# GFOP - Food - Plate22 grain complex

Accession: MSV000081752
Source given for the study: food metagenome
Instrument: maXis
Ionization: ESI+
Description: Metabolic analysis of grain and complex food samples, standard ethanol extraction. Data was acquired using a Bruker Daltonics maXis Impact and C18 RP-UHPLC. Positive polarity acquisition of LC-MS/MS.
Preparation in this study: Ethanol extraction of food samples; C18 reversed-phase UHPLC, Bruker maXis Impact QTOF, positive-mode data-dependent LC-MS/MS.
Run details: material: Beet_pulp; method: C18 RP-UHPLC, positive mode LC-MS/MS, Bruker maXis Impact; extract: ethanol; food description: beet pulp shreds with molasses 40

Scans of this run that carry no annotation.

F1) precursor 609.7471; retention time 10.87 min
strong (>30%): 609.7471
medium (5-30%): 277.2151 505.3401
weak (<5%): 351.2349 389.2526 409.2598 409.7656 447.3008 496.3262 525.3545 563.3746 589.4861 590.4821

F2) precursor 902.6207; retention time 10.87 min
strong (>30%): 902.6232
medium (5-30%): 603.5337 604.5399 617.5151 618.5179
weak (<5%): 117.0903 279.2296 389.2513 447.2967 505.3297 563.3793 621.4224 679.4606 737.4968

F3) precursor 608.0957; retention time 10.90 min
strong (>30%): 151.1124 277.2181 308.2950 313.1964 371.2407 389.2521 409.2647 447.2962 467.3006 496.3265 505.3346 525.3467 563.3699 605.4268

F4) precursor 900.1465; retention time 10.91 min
strong (>30%): 603.5344 604.5370 617.5150 618.5151 896.7404
medium (5-30%): 157.1038 186.1257 279.2332 447.2934 505.3389 563.3745 621.4180 679.4620 737.5023

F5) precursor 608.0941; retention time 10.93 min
strong (>30%): 313.2708 389.2489 438.2917 447.2927 505.3342 563.3820 605.4144

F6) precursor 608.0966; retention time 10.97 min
strong (>30%): 605.4218 605.5522

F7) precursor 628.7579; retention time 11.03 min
strong (>30%): 628.7592
weak (<5%): 409.2669 467.3064

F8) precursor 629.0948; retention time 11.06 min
strong (>30%): 629.0950
weak (<5%): 313.1995 380.2487 389.2618 409.2668 438.2941 447.2884 467.3126 496.3311 563.3818 621.4190

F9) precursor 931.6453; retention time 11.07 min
strong (>30%): 931.6459
weak (<5%): 117.0909 157.1218 175.1308 233.1720 389.2521 505.3340 563.3837 621.4224 679.4566 680.4616 737.5011 795.5522 911.6300

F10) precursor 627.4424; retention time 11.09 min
strong (>30%): 389.2520 447.2925 505.3329 624.0376
medium (5-30%): 351.2289 409.2688 409.7688 438.2875 467.3065 496.8321 563.3771 621.4175 625.0422 625.2825

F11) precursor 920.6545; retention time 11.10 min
strong (>30%): 117.0915 157.1046 175.1313 319.2284 389.2509 447.2969 563.3735 621.4285 639.4935 679.4680 737.5037 916.6344 917.1309 917.6246

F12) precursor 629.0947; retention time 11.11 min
strong (>30%): 629.0943
weak (<5%): 331.2116 380.2514 389.2499 438.2860 447.2923 448.2926 467.3086 467.8064 496.3339 505.3340 554.3724 563.3737 621.4163

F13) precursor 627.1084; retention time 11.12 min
strong (>30%): 447.2930 505.3374 624.0297
medium (5-30%): 175.1306 313.1966 342.2230 389.2498 409.2656 438.2786 467.3087 467.8086 496.3322 563.3794 625.0355

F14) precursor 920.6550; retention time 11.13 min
strong (>30%): 115.0770 117.0902 157.1241 186.1227 319.2225 331.2112 389.2508 447.2968 505.3396 563.3825 621.4150 679.4617 917.1198 917.6254

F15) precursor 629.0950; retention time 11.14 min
strong (>30%): 629.0942
weak (<5%): 117.0903 351.2251 371.2398 380.2460 389.2507 409.2697 409.7703 447.2945 448.2929 467.3087 496.3419 505.3374 621.4217

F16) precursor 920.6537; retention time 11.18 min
strong (>30%): 117.0913 175.1334 215.1448 233.1740 389.2485 505.3330 563.3752 621.4179 639.5050 679.4642 795.5519 796.5453 853.6009 917.1268

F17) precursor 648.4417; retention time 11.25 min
strong (>30%): 648.4418
weak (<5%): 445.2911 505.3355 563.3823

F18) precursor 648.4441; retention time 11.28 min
strong (>30%): 648.4406
medium (5-30%): 621.4190
weak (<5%): 351.2263 371.2397 389.2567 409.2706 438.2874 447.2906 467.3086 496.3204 505.3312 525.8497 563.3726 645.5128

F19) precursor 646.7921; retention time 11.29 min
strong (>30%): 117.0882 175.1332 380.2462 389.2509 409.2815 409.7654 438.2881 447.2903 467.3095 496.3277 505.3318 563.3727 564.3791 621.4248

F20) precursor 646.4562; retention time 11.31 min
strong (>30%): 331.2064 380.2418 380.7499 389.2497 400.7589 409.2720 409.7674 438.2837 447.2884 467.3089 496.3224 505.3382 563.3753 621.4173

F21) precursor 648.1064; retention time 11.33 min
strong (>30%): 648.1066
weak (<5%): 313.1993 371.2447 380.2466 389.2489 409.2666 438.2877 447.2961 467.3082 496.8297 505.3406 563.3770 621.4139 622.4257

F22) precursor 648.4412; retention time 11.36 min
strong (>30%): 648.4401
weak (<5%): 117.0909 380.2450 389.2503 409.2664 438.2851 438.7886 447.2906 467.3110 496.3296 505.3366 525.3487 563.3730 621.4178

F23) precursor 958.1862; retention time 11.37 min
strong (>30%): 117.0896 175.1291 200.1211 447.2867 505.3304 563.3778 621.4164 679.4599 737.5048 795.5389 796.5482 853.5848 901.7327 902.7230

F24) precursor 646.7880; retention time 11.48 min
strong (>30%): 380.2428 438.2914 505.3362

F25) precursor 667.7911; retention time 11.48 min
strong (>30%): 667.7858
weak (<5%): 648.7849

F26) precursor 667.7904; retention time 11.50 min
strong (>30%): 667.7892
medium (5-30%): 438.2909 447.2861
weak (<5%): 351.2238 496.3320 505.3272 525.3522

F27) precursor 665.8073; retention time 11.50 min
strong (>30%): 351.2276 389.2489 409.2645 438.2910 438.7810 447.2922 496.3319 525.3520 563.3801

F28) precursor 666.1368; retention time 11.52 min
strong (>30%): 175.1350 380.2439 389.2527 438.2789 438.7805 447.2964 467.3113 467.8145 496.3318 505.3354 525.3529 554.3799 563.3784 621.4220

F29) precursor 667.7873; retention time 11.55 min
strong (>30%): 667.7889
weak (<5%): 351.2271 380.2425 389.2540 409.2701 438.2863 438.7762 447.2917 467.3100 496.3273 505.3293 525.3476 563.3760 621.4153

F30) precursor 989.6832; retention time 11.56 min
strong (>30%): 989.6833
weak (<5%): 81.0314 117.0875 157.1048 389.2498 417.2523 621.4193 679.4666 707.4677 737.4972 738.5075 823.5302 911.6210 987.1952

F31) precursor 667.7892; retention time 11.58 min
strong (>30%): 667.7886
weak (<5%): 117.0915 380.2454 389.2535 409.2672 409.7701 438.2873 438.7892 447.2937 467.3134 496.3333 505.3336 563.3770 621.4208

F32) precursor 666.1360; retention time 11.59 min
strong (>30%): 117.0914 331.2112 380.2537 389.2526 409.2641 438.2891 438.7878 447.2899 467.3086 496.3254 505.3394 525.8494 563.3782 651.4266

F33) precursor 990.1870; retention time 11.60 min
strong (>30%): 988.6616 990.1876
weak (<5%): 117.0876 157.1089 175.1344 447.2911 505.3342 563.3756 621.4203 679.4693 737.5036 795.5455 911.6169

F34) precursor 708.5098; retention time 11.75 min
strong (>30%): 495.2660 551.3268 552.3331 607.3919 608.3941 663.4554 664.4564
medium (5-30%): 439.2028 496.2713 553.3309 609.4005 665.4611
weak (<5%): 686.7989 687.4775

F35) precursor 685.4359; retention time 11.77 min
strong (>30%): 685.4362

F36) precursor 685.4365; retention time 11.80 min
strong (>30%): 685.4363

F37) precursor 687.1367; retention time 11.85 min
strong (>30%): 685.4365 687.1360
weak (<5%): 438.2872 447.2964

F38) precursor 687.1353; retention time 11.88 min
strong (>30%): 685.4370 687.1359
weak (<5%): 186.1254 380.2448 389.2497 409.2676 438.2843 447.2914 467.3115 496.3288 505.3385 621.4147 679.4614

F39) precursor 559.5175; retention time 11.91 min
strong (>30%): 559.5188
weak (<5%): 559.3939

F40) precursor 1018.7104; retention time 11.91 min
strong (>30%): 1018.7053
weak (<5%): 117.0920 186.1220 447.2943 563.3685 621.4203 679.4549 737.5078 738.5085 796.5536 1016.7352

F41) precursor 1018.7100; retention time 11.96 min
strong (>30%): 1018.7075
weak (<5%): 99.0789 244.1718 737.4995 853.5846 1016.6918

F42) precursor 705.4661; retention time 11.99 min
strong (>30%): 687.1406 705.4682
medium (5-30%): 423.2639 495.2668 496.2630 551.3262 552.3269 607.3961 641.5085 663.4460 686.7943 687.4678 687.8083 703.4905

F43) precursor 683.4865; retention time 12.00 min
strong (>30%): 117.0925 389.2445 409.2694 438.2913 467.3043 496.3260 615.4952 616.4964 679.4622 681.4566
medium (5-30%): 380.2448 467.8058 607.3991 621.4224

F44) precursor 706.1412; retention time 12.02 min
strong (>30%): 706.1411
medium (5-30%): 495.2696 533.3342 551.3347 607.3905 608.3992 641.5167 642.5171 663.4521 686.8054 687.1378 687.4717
weak (<5%): 429.2919 690.1306

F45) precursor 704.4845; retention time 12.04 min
strong (>30%): 394.2501 423.2683 423.7709 495.2772 525.8564 551.3210 607.3886 641.5145 663.4528 686.8004 687.1382 687.4741 690.1312 690.4705

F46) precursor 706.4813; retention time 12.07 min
strong (>30%): 706.4807
medium (5-30%): 409.2702 551.3335
weak (<5%): 438.2886 438.7878 467.3073 496.3393 607.3885 663.4536 664.4554 679.4592 686.7864 690.1281 690.4632

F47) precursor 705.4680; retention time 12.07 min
strong (>30%): 705.4633
medium (5-30%): 389.2529 423.2597 438.2872 467.8074 495.2675 525.3515 551.3275 607.3878 641.5133 663.4647 686.8008 690.1247 690.4734

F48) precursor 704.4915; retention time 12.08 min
strong (>30%): 389.2600 409.2636 409.7759 417.2474 438.2867 452.7860 467.8104 496.3236 533.3278 551.3218 607.3924 663.4598 679.4688 690.4700

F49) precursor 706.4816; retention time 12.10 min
strong (>30%): 706.4833
weak (<5%): 117.0917 409.2625 438.2877 438.7873 447.2943 467.3102 496.3315 533.3236 551.3284 641.5116 679.4610 690.1284 690.4595

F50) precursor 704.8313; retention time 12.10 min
strong (>30%): 313.1993 351.2258 380.2455 409.7769 438.2916 447.2961 467.3078 495.2626 496.3278 551.3228 607.3964 641.5148 663.4547 690.4811

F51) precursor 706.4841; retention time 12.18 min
strong (>30%): 706.4841
weak (<5%): 351.2238 380.2496 409.2690 438.2920 447.2896 467.3091 496.3268 496.8297 505.3336 525.3546 563.3747 621.4174 679.4561

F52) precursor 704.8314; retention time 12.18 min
strong (>30%): 380.2431 389.2490 409.2628 409.7686 438.2865 447.2956 467.3085 467.8109 496.3334 525.3492 554.3730 563.3779 621.4105 679.4716

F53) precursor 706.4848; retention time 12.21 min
strong (>30%): 706.4846
weak (<5%): 351.2241 389.2585 409.2658 409.7713 438.2857 438.7926 447.2941 467.3055 496.3314 525.3474 563.3837 621.4166 679.4666

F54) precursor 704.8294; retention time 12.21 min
strong (>30%): 380.2459 389.2525 409.2694 438.2891 447.2968 467.3034 467.8144 496.3297 505.3351 525.3593 525.8593 563.3748 621.4180 679.4621

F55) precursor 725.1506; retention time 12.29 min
strong (>30%): 685.4365 706.1479 706.4848 725.1476
medium (5-30%): 686.4386 687.4453 706.8215 707.1562 709.4815 709.8126 710.1478
weak (<5%): 417.2482

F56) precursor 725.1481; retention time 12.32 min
strong (>30%): 685.4357 725.1483
medium (5-30%): 423.7740 452.2903 686.4355 706.1494 706.4751 706.8201 707.1525 709.4705 709.8112 723.4858
weak (<5%): 525.3535 710.1453

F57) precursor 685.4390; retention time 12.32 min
strong (>30%): 685.4362
medium (5-30%): 683.4518

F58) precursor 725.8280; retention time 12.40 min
strong (>30%): 725.8280
medium (5-30%): 409.2654 685.4352 686.4396
weak (<5%): 117.0934 175.1337 380.2444 438.2887 467.3134 505.3328 687.4390 706.1467 706.4822 709.8207

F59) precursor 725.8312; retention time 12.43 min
strong (>30%): 725.8300
medium (5-30%): 685.4355 686.4365
weak (<5%): 389.2477 409.2649 409.7799 438.2892 447.2982 505.3436 554.8787 621.4217 679.4671 706.1470 706.4759

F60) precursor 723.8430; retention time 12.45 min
strong (>30%): 438.2865 685.4369 686.4401
medium (5-30%): 380.2493 467.3053 467.8110 496.3310 496.8284 505.3395 525.3560 563.3763 621.4201 679.4647 721.4769

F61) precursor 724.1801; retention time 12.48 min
strong (>30%): 409.2664 438.2828 467.3074 679.4647 685.4341 686.4461
medium (5-30%): 380.2462 389.2531 438.7870 447.2887 496.3286 496.8308 525.8519 621.4083

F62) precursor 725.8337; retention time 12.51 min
strong (>30%): 725.8303
weak (<5%): 351.2264 380.2444 389.2537 409.2670 438.2899 438.7904 447.2914 467.3044 496.3310 525.3532 563.3838 685.4343 686.4374

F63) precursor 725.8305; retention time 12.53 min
strong (>30%): 725.8314
weak (<5%): 380.2412 409.2661 438.2877 447.2978 467.3117 467.8109 496.3279 505.3386 525.3528 621.4171 679.4589 685.4343 686.4407

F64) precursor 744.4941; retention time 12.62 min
strong (>30%): 725.5018 725.8318 726.1652 744.4982
medium (5-30%): 90.9750 200.1192 475.2894 617.5273 618.5139 724.8141 726.4977 726.8249 729.1460

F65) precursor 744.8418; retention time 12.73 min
strong (>30%): 744.8416
medium (5-30%): 725.4836 725.8257 726.1700 726.4896 728.8219
weak (<5%): 438.2889

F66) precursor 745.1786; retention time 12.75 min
strong (>30%): 745.1791
weak (<5%): 380.7464 438.2835 467.3077 496.3279 496.8262 525.3456 617.5129 679.4498 726.1634 726.5076 737.4919 742.5828

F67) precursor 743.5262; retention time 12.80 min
strong (>30%): 186.1249 380.2422 409.2679 438.2914 447.2925 467.3096 467.8221 496.3246 525.3503 525.8544 612.9117 621.4230 679.4500 726.1696

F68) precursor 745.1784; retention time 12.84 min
strong (>30%): 745.1774
weak (<5%): 380.2430 389.2511 409.2678 438.2891 438.7833 447.2876 467.3106 496.3290 496.8311 525.3441 554.3662 621.4118 737.5054

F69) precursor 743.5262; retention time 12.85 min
strong (>30%): 351.2258 380.2450 389.2521 409.2692 447.2952 467.3056 467.8122 496.3282 525.3508 563.3834 583.3996 583.8934 621.4192 737.5081

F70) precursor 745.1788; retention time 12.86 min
strong (>30%): 745.1790
weak (<5%): 313.1963 380.2490 409.2647 409.7696 438.2934 447.2946 467.3056 467.8070 496.3270 525.3514 525.8580 554.8730 583.3928

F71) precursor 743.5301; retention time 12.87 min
strong (>30%): 380.2486 389.2481 409.2693 438.2908 438.7910 447.2934 467.3077 496.3289 525.3463 525.8610 583.3906 679.4613 737.5054
medium (5-30%): 186.1227

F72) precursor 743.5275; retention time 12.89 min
strong (>30%): 380.2480 389.2498 409.2678 438.2858 438.7896 447.2921 467.3135 467.8161 496.3286 525.3468 563.3849 737.4997
medium (5-30%): 409.7731 525.8536
